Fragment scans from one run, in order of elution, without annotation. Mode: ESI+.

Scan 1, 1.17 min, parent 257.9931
<MZ>101.941 134.958 135.956 178.946 179.963 180.941 189.161 196.958 233.000 256.264</MZ>
<h>116 304 139 999 193 146 116 156 122 116</h>

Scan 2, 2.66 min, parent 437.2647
<MZ>162.979 180.101 187.045 238.262 241.104 281.003 300.123 302.911 307.111 368.057</MZ>
<h>556 533 545 601 999 556 545 590 579 556</h>

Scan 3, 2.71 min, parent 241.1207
<MZ>93.073 146.013 162.973 163.974 164.078 164.971 180.983 189.100 207.098 239.081</MZ>
<h>180 201 999 196 162 224 304 157 234 180</h>

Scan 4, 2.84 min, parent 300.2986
<MZ>116.055 121.104 140.048 150.061 151.072 161.129 211.058 221.115 229.073 298.188</MZ>
<h>682 658 881 752 999 682 823 752 987 705</h>

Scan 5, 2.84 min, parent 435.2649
<MZ>217.084 219.098 241.103 242.103 305.102 307.111 319.150 359.210 385.178 433.212</MZ>
<h>260 170 999 180 187 202 256 146 150 249</h>

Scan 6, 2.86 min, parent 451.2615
<MZ>233.110 235.092 241.104 259.127 277.139 319.151 374.020 417.228 449.210 449.253</MZ>
<h>402 999 815 348 695 710 362 445 445 833</h>

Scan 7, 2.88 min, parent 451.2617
<MZ>233.115 235.093 236.096 245.115 265.997 319.149 374.018 419.205 449.215 449.250</MZ>
<h>442 999 687 439 388 917 601 547 398 531</h>

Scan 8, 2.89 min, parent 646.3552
<MZ>209.052 230.153 257.126 357.125 359.193 596.276 597.274 628.296 629.305 630.298</MZ>
<h>314 346 382 394 474 302 394 999 394 605</h>

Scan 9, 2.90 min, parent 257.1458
<MZ>134.958 182.066 212.104 227.074 228.089 229.095 229.126 241.101 255.120 255.162</MZ>
<h>143 128 194 135 197 242 145 325 999 163</h>

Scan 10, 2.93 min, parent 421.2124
<MZ>161.057 193.079 241.103 245.079 289.102 375.134 387.173 418.259 419.163 419.240</MZ>
<h>304 223 212 156 142 155 214 203 138 999</h>

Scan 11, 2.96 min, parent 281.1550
<MZ>149.025 161.054 193.084 205.129 209.088 223.092 224.093 234.125 263.121 279.120</MZ>
<h>307 478 460 320 386 999 513 302 364 399</h>

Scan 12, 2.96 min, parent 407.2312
<MZ>109.098 131.084 193.084 241.103 273.112 275.124 276.131 321.123 331.167 405.188</MZ>
<h>321 314 307 353 328 881 286 289 350 999</h>

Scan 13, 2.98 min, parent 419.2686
<MZ>165.022 167.107 177.014 203.068 205.078 233.084 329.203 387.172 389.166 417.222</MZ>
<h>520 425 581 493 432 526 500 574 783 999</h>

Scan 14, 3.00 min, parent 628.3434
<MZ>190.089 218.056 246.148 407.202 582.262 608.354 609.352 612.299 614.286 626.355</MZ>
<h>219 164 135 149 210 999 378 145 595 147</h>

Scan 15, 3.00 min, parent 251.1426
<MZ>107.047 107.084 131.083 151.116 155.080 191.141 193.122 197.079 249.108 249.146</MZ>
<h>549 439 520 352 491 398 450 456 416 999</h>

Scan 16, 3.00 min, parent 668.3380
<MZ>281.140 325.135 335.178 339.153 340.156 422.189 423.190 585.258 632.315 633.324</MZ>
<h>346 463 403 999 387 953 330 441 642 330</h>

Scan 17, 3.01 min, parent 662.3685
<MZ>196.105 253.068 344.160 349.210 421.179 522.265 618.299 642.310 644.301 660.315</MZ>
<h>529 478 735 514 551 698 963 999 500 969</h>

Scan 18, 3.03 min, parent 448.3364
<MZ>233.116 235.096 259.127 263.125 317.136 317.167 319.153 333.162 415.201 419.203</MZ>
<h>465 979 621 460 999 539 629 469 473 666</h>

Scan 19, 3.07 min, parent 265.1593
<MZ>107.048 128.048 138.042 143.085 145.100 175.071 201.122 204.073 263.124 263.221</MZ>
<h>336 281 331 321 366 437 281 286 999 281</h>

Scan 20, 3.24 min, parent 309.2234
<MZ>147.078 158.111 210.090 231.141 273.186 274.194 291.198 307.155 307.160 307.185</MZ>
<h>373 361 356 491 486 468 367 683 559 999</h>

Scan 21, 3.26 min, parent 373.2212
<MZ>145.104 157.096 175.075 213.123 231.099 257.116 275.124 285.138 355.185 357.203</MZ>
<h>713 674 581 999 627 821 612 588 844 604</h>

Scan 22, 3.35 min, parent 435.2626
<MZ>235.095 261.147 301.143 303.158 304.158 387.177 388.186 401.236 403.210 433.218</MZ>
<h>363 114 168 999 124 158 124 122 301 351</h>

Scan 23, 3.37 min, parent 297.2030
<MZ>129.070 147.081 169.101 181.098 193.125 199.153 295.097 295.126 295.154 295.229</MZ>
<h>500 387 999 387 394 598 415 443 584 520</h>

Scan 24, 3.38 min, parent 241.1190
<MZ>113.060 136.070 155.061 162.973 164.968 179.968 180.985 203.102 204.089 225.039</MZ>
<h>101 107 110 999 156 103 193 175 156 108</h>

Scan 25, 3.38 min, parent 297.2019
<MZ>123.017 127.898 186.927 187.052 187.114 211.140 220.933 278.175 279.233 295.152</MZ>
<h>639 731 803 628 567 597 680 721 999 834</h>

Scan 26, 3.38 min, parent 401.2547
<MZ>55.953 109.063 142.084 157.102 172.052 231.073 235.043 270.046 342.206 399.211</MZ>
<h>621 865 585 597 633 633 621 658 999 889</h>

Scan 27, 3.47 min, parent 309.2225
<MZ>93.069 111.042 111.116 131.028 136.990 157.102 181.045 191.109 274.189 307.188</MZ>
<h>797 918 770 783 810 999 891 797 891 878</h>

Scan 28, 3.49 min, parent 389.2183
<MZ>157.081 191.068 199.072 230.117 231.099 245.114 325.140 343.152 344.156 345.167</MZ>
<h>292 999 360 207 505 509 303 990 319 221</h>

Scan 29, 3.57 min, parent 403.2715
<MZ>121.113 150.999 181.053 196.954 211.062 239.067 323.098 343.189 373.164 401.228</MZ>
<h>137 124 127 129 278 122 174 122 119 999</h>

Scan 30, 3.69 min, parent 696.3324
<MZ>235.060 437.194 495.183 540.224 541.214 634.258 652.248 653.243 678.276 679.275</MZ>
<h>591 827 454 695 488 500 488 413 999 735</h>

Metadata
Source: Cyanobacteria
MS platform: maXis
Preparation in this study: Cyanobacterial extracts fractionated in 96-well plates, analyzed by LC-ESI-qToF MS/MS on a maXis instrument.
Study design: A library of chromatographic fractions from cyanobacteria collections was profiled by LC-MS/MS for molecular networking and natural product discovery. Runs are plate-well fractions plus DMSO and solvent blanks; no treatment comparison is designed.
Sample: method: LC-ESI-qToF MS/MS, maXis
Study: Cyanobacteria
